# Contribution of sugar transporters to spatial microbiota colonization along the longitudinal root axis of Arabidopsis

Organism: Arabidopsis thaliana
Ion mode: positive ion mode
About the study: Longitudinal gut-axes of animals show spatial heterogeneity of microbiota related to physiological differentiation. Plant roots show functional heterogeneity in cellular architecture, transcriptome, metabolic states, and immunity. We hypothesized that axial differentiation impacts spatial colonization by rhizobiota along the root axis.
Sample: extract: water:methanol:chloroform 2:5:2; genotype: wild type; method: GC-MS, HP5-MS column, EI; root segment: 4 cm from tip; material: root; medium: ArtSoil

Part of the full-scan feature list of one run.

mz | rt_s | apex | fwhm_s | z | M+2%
361.167 | 1254 | 8.8e3 | 2 | 1 | 19
217.094 | 1254 | 1.1e4 | 22 | 1 | 15
312.119 | 1254 | 3.2e3 | 2 | - | -
327.025 | 1255 | 4.4e3 | 6 | - | -
133.016 | 1255 | 4.2e3 | 10 | - | -
267.006 | 1257 | 2.9e3 | 4 | - | -
327.024 | 1257 | 4.2e3 | 2 | - | -
361.167 | 1258 | 1.7e4 | 2 | 1 | 20
169.067 | 1258 | 3.8e3 | 2 | 1 | 13
271.117 | 1258 | 3.3e3 | 2 | 1 | -
243.120 | 1258 | 2.8e3 | 2 | - | -
117.035 | 1258 | 2.5e3 | 10 | - | -
217.103 | 1258 | 2.0e4 | 1 | 1 | 11
129.070 | 1258 | 3.6e3 | 11 | - | -
450.208 | 1258 | 2.5e3 | 4 | - | -
133.020 | 1259 | 4.2e3 | 2 | - | -
205.094 | 1259 | 3.5e3 | 2 | - | -
277.130 | 1259 | 2.7e3 | 2 | - | -
331.063 | 1259 | 3.0e3 | 19 | - | -
221.084 | 1260 | 6.7e3 | 2 | 1 | 14
295.102 | 1260 | 3.5e3 | 2 | 1 | 17
267.006 | 1260 | 3.1e3 | 6 | - | -
192.992 | 1261 | 2.5e3 | 3 | - | -
326.967 | 1261 | 2.6e3 | 5 | - | -
327.031 | 1261 | 4.6e3 | 5 | 1 | 30
133.015 | 1261 | 4.5e3 | 9 | - | -
332.162 | 1264 | 2.6e3 | 2 | - | -
217.103 | 1264 | 2.3e4 | 2 | 1 | 10
361.167 | 1264 | 2.1e4 | 2 | 1 | 17
169.068 | 1264 | 4.8e3 | 3 | - | -
271.116 | 1264 | 4.3e3 | 2 | 1 | -
243.121 | 1264 | 3.1e3 | 2 | 1 | -
117.035 | 1264 | 2.6e3 | 10 | - | -
133.017 | 1265 | 4.8e3 | 13 | - | -
327.026 | 1265 | 4.6e3 | 3 | - | -
342.018 | 1268 | 3.0e3 | 26 | - | -
327.031 | 1269 | 4.8e3 | 3 | 1 | -
267.008 | 1269 | 3.0e3 | 6 | - | -
327.024 | 1273 | 5.0e3 | 3 | - | -
118.998 | 1275 | 2.5e3 | 12 | - | -
133.045 | 1275 | 2.5e3 | 2 | - | -
319.154 | 1277 | 3.5e3 | 2 | 1 | 19
137.058 | 1277 | 3.0e3 | 2 | - | -
239.090 | 1277 | 1.5e4 | 2 | 1 | 5
179.069 | 1277 | 5.6e3 | 1 | 1 | -
191.089 | 1277 | 4.8e3 | 9 | - | -
331.153 | 1277 | 3.5e3 | 2 | - | -
117.036 | 1277 | 3.2e3 | 2 | - | -
217.102 | 1278 | 2.3e4 | 2 | 1 | 11
129.070 | 1278 | 6.0e3 | 3 | - | -
189.075 | 1278 | 4.8e3 | 2 | - | -
129.036 | 1278 | 3.9e3 | 3 | - | -
319.156 | 1278 | 3.3e3 | 4 | 1 | 20
119.047 | 1278 | 3.3e3 | 1 | - | -
133.014 | 1279 | 5.1e3 | 8 | - | -
218.105 | 1281 | 3.7e3 | 2 | - | -
133.046 | 1281 | 3.8e3 | 2 | - | -
192.998 | 1281 | 2.8e3 | 3 | - | -
209.029 | 1281 | 9.6e3 | 13 | 1 | -
399.005 | 1281 | 5.4e3 | 2 | - | -
403.003 | 1281 | 3.4e3 | 2 | - | -
207.158 | 1281 | 3.3e3 | 7 | - | -
131.066 | 1281 | 2.7e3 | 1 | - | -
267.001 | 1281 | 1.6e4 | 2 | - | -
415.036 | 1281 | 1.4e4 | 2 | 1 | 32
369.120 | 1281 | 1.4e4 | 2 | 1 | 23
400.986 | 1281 | 1.3e4 | 2 | 1 | -
324.987 | 1281 | 9.4e3 | 3 | 1 | -
74.048 | 1281 | 8.7e3 | 3 | - | -
577.122 | 1281 | 6.0e3 | 2 | 1 | 44
339.038 | 1281 | 4.9e3 | 2 | 1 | -
460.954 | 1281 | 4.4e3 | 2 | 1 | 36
475.004 | 1281 | 4.3e3 | 2 | 1 | -
433.083 | 1281 | 3.8e3 | 2 | 1 | -
205.051 | 1281 | 3.7e3 | 2 | - | -
359.062 | 1281 | 3.2e3 | 2 | 1 | -
413.055 | 1281 | 3.2e3 | 2 | 1 | -
328.963 | 1281 | 3.1e3 | 2 | - | -
458.973 | 1281 | 3.0e3 | 2 | - | -
299.068 | 1281 | 2.8e3 | 6 | - | -
326.968 | 1282 | 1.1e4 | 3 | - | -
265.023 | 1282 | 8.9e3 | 3 | - | -
327.027 | 1282 | 8.0e3 | 5 | - | -
279.070 | 1282 | 5.8e3 | 2 | - | -
489.058 | 1282 | 4.2e3 | 2 | - | -
327.967 | 1282 | 3.6e3 | 3 | - | -
534.971 | 1282 | 2.9e3 | 2 | 1 | 49
266.023 | 1282 | 2.7e3 | 3 | - | -
507.101 | 1282 | 2.6e3 | 2 | 1 | -
328.025 | 1282 | 2.5e3 | 4 | - | -
225.044 | 1282 | 3.7e3 | 5 | - | -
145.084 | 1282 | 2.5e3 | 2 | - | -
131.039 | 1282 | 4.4e3 | 1 | - | -
327.023 | 1286 | 6.1e3 | 4 | - | -
129.063 | 1286 | 2.7e3 | 2 | - | -
267.007 | 1286 | 3.8e3 | 3 | - | -
218.099 | 1287 | 3.3e3 | 4 | - | -
176.987 | 1289 | 2.4e3 | 3 | - | -
77.036 | 1290 | 1.4e4 | 2 | - | -
105.034 | 1290 | 7.6e3 | 2 | 1 | -
